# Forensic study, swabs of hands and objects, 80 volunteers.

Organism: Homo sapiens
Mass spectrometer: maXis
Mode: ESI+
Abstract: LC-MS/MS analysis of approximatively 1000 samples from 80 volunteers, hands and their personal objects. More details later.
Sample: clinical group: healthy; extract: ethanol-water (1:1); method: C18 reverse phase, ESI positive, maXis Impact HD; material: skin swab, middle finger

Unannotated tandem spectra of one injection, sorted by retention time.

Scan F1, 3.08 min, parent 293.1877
[285.101, 176] [277.179, 169] [275.260, 176] [275.186, 192] [275.136, 185] [275.015, 201] [272.096, 224] [262.099, 160] [257.160, 160] [256.154, 195] [253.068, 189] [250.113, 198] [250.065, 211] [243.111, 166] [239.059, 185] [231.046, 195] [228.999, 173] [219.147, 166] [209.109, 169] [202.105, 1000] [193.137, 387] [185.016, 204] [183.002, 153] [181.105, 169] [181.050, 198] [180.037, 227] [173.085, 221] [156.070, 160] [151.048, 332] [141.122, 189] [133.039, 192] [123.116, 166] [102.091, 409] [101.019, 195] [97.066, 291] [93.068, 163]

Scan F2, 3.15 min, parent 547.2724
[545.269, 199] [545.217, 100] [535.135, 95] [528.534, 93] [528.237, 104] [522.218, 101] [501.282, 104] [499.205, 104] [418.220, 91] [399.073, 111] [390.208, 104] [382.242, 108] [362.152, 96] [357.138, 91] [355.165, 111] [317.059, 95] [311.094, 104] [307.158, 100] [307.114, 141] [301.082, 106] [299.047, 95] [293.102, 109] [289.120, 111] [286.981, 100] [286.134, 164] [285.130, 1000] [272.135, 104] [268.165, 101] [255.105, 106] [237.065, 95] [181.049, 91] [165.083, 130] [165.024, 90] [147.061, 103] [144.063, 93] [125.038, 91]

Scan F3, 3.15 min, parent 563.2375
[563.233, 432] [522.009, 268] [520.221, 255] [479.179, 268] [433.120, 280] [401.161, 337] [397.090, 317] [353.204, 387] [337.114, 304] [321.170, 255] [319.105, 1000] [309.164, 304] [308.160, 247] [307.148, 255] [301.122, 276] [301.090, 333] [288.178, 304] [285.133, 239] [277.103, 370] [271.149, 309] [269.088, 317] [265.166, 239] [264.128, 321] [263.078, 424] [253.156, 304] [245.071, 477] [234.121, 354] [209.043, 239] [183.112, 251] [181.041, 271] [178.055, 276] [175.078, 288] [167.112, 284] [163.117, 239] [155.066, 268] [145.047, 247]

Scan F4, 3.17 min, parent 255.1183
[255.120, 1000] [253.084, 103] [245.074, 86] [239.145, 90] [237.106, 94] [235.110, 70] [234.121, 97] [222.077, 94] [220.129, 94] [220.090, 124] [219.139, 55] [207.097, 43] [194.107, 74] [193.059, 113] [190.071, 59] [185.084, 97] [184.074, 70] [183.142, 120] [182.029, 67] [178.042, 86] [175.102, 74] [167.181, 55] [150.084, 74] [149.134, 65] [149.092, 111] [143.100, 97] [143.081, 43] [141.058, 76] [140.087, 100] [139.103, 73] [137.096, 89] [127.107, 71] [122.072, 79] [121.038, 97] [107.089, 106] [99.080, 86]

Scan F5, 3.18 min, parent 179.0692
[179.072, 1000] [176.032, 172] [167.030, 284] [163.130, 328] [162.067, 216] [161.064, 417] [159.969, 206] [157.974, 186] [153.024, 274] [147.049, 353] [133.062, 201] [132.007, 279] [119.045, 323] [99.047, 235] [91.050, 211] [85.877, 206] [84.886, 98]

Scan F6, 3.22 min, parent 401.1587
[399.324, 47] [399.230, 88] [399.145, 48] [395.211, 53] [387.147, 53] [383.165, 143] [380.111, 49] [377.836, 64] [365.146, 63] [352.151, 51] [347.196, 60] [343.156, 46] [337.169, 60] [333.187, 60] [331.101, 49] [319.144, 47] [308.104, 51] [307.149, 46] [296.108, 47] [289.218, 47] [273.071, 49] [254.147, 61] [247.039, 58] [243.872, 46] [243.143, 51] [213.101, 53] [212.094, 200] [211.134, 53] [211.092, 1000] [195.045, 51] [177.104, 53] [155.064, 47] [137.092, 66] [137.059, 46] [123.118, 49] [89.066, 64]

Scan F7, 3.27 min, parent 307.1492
[307.151, 588] [305.197, 106] [305.137, 131] [291.134, 1000] [289.208, 103] [288.124, 108] [287.847, 98] [286.153, 89] [277.991, 112] [273.125, 299] [270.217, 82] [263.069, 89] [246.187, 98] [245.090, 85] [245.066, 84] [243.077, 98] [241.154, 90] [235.046, 95] [233.136, 84] [231.156, 81] [199.100, 104] [180.082, 82] [180.053, 111] [173.051, 82] [171.096, 90] [155.086, 103] [138.059, 82] [127.111, 96] [121.035, 101] [121.016, 85] [115.077, 111] [113.058, 106] [110.068, 96] [99.082, 304] [95.046, 111] [87.042, 112]

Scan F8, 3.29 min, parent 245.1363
[245.135, 1000] [228.134, 164] [227.849, 66] [227.195, 175] [227.128, 385] [211.034, 182] [209.117, 294] [205.065, 192] [205.011, 147] [204.020, 168] [198.180, 126] [191.114, 168] [186.941, 189] [186.010, 150] [184.160, 182] [184.098, 178] [170.158, 192] [170.093, 150] [153.080, 217] [151.102, 154] [145.105, 175] [143.996, 178] [139.168, 273] [139.107, 339] [135.111, 101] [131.002, 175] [124.115, 150] [122.092, 157] [120.143, 175] [120.053, 241] [109.102, 192] [108.085, 206] [107.089, 248] [107.046, 171] [105.028, 185] [93.073, 234]

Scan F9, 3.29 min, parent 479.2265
[479.220, 505] [472.704, 361] [455.197, 340] [385.182, 330] [356.079, 330] [331.234, 345] [331.160, 479] [324.156, 371] [323.157, 325] [318.295, 335] [299.164, 562] [297.145, 325] [291.142, 356] [281.154, 722] [275.137, 351] [267.082, 325] [263.166, 361] [258.118, 330] [241.084, 345] [234.079, 320] [231.095, 340] [217.098, 320] [189.086, 330] [176.085, 340] [175.076, 526] [171.077, 356] [161.096, 330] [151.075, 577] [147.078, 495] [145.064, 376] [138.061, 340] [133.065, 649] [121.064, 417] [110.070, 397] [107.049, 1000] [91.050, 392]

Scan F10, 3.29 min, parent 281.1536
[275.246, 280] [275.078, 347] [269.091, 400] [268.102, 700] [265.211, 340] [264.257, 453] [261.141, 480] [259.086, 447] [251.127, 287] [247.058, 353] [245.227, 333] [245.133, 307] [244.104, 320] [239.133, 273] [235.084, 367] [229.120, 400] [221.109, 453] [207.102, 413] [207.059, 440] [205.110, 340] [202.101, 407] [199.111, 267] [189.116, 753] [189.023, 347] [187.112, 320] [177.020, 313] [165.096, 427] [159.115, 353] [147.080, 340] [135.042, 420] [133.059, 447] [121.068, 473] [117.075, 413] [110.097, 320] [107.047, 1000] [95.048, 440]

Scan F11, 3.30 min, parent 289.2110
[289.209, 509] [280.758, 54] [277.924, 56] [273.107, 65] [272.175, 68] [272.104, 58] [270.168, 68] [268.107, 100] [267.889, 51] [260.820, 53] [254.141, 61] [253.150, 79] [253.065, 55] [245.078, 70] [237.155, 53] [229.066, 70] [229.024, 65] [220.265, 61] [193.117, 76] [184.179, 56] [174.078, 83] [174.033, 61] [171.156, 247] [170.152, 1000] [160.059, 59] [159.140, 60] [158.993, 83] [158.046, 53] [145.007, 64] [141.848, 84] [133.069, 81] [129.089, 64] [114.966, 65] [103.049, 83] [95.087, 66] [95.056, 74]

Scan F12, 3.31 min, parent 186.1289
[186.131, 183] [182.129, 270] [182.056, 252] [181.123, 257] [175.121, 252] [169.084, 117] [167.138, 143] [167.104, 252] [164.117, 239] [163.113, 1000] [163.008, 213] [162.009, 278] [161.987, 152] [160.034, 239] [156.068, 239] [154.066, 270] [145.105, 735] [143.998, 204] [140.075, 156] [139.112, 222] [127.113, 217] [126.966, 143] [125.985, 283] [119.973, 148] [112.084, 239] [107.083, 261] [100.957, 200] [84.957, 213]
